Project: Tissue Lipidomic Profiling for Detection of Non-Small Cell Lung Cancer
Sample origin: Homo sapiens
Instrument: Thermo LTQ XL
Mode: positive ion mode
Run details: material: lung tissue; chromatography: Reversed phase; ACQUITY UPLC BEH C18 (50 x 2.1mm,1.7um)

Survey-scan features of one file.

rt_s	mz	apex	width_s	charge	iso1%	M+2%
343	544.4564	4.1e6	9	1	23	-
343	716.5575	2.8e6	14	-	-	-
343	446.3708	1.4e6	32	-	-	-
343	171.1490	1.2e6	23	-	-	-
343	689.5307	1.1e6	16	-	-	-
343	132.7547	6.9e5	5	-	-	-
344	691.5734	4.7e6	12	1	49	-
345	663.4526	1.4e6	34	-	-	-
345	814.5368	1.1e6	7	-	-	-
345	208.1433	6.3e5	7	-	-	-
346	778.5733	3.2e6	10	1	58	-
346	688.5265	3.0e6	12	-	-	-
346	749.5315	1.6e6	12	-	-	-
346	124.0869	1.3e6	12	-	-	-
346	270.3153	1.0e6	31	-	-	-
346	443.4199	9.5e5	8	-	-	-
346	132.8669	8.4e5	7	-	-	-
346	365.1051	8.4e5	7	-	-	-
346	172.2057	7.6e5	8	-	-	-
347	313.2734	4.7e6	12	1	22	-
347	722.5114	4.3e6	10	-	-	-
347	690.5402	2.4e6	8	1	43	-
347	828.6098	2.4e6	6	-	-	-
347	887.5569	1.5e6	14	-	-	-
347	717.5621	1.4e6	15	-	-	-
347	736.5833	1.2e6	10	-	-	-
347	269.2109	6.9e5	8	-	-	-
349	1024.6763	5.7e6	13	1	61	22
349	884.6145	5.1e6	9	1	60	-
349	726.5070	2.7e6	10	1	42	-
349	818.6040	1.8e6	8	1	83	-
349	774.5337	1.6e6	20	-	-	-
350	492.4773	5.5e6	10	1	39	-
350	542.5419	2.4e6	22	-	-	-
350	742.5737	1.8e6	13	-	-	-
350	804.5873	1.5e6	6	-	-	-
351	725.5551	8.1e6	8	1	36	-
351	744.4962	1.6e6	10	-	-	-
352	510.4878	5.8e6	10	1	35	-
352	764.5922	3.0e6	6	-	-	-
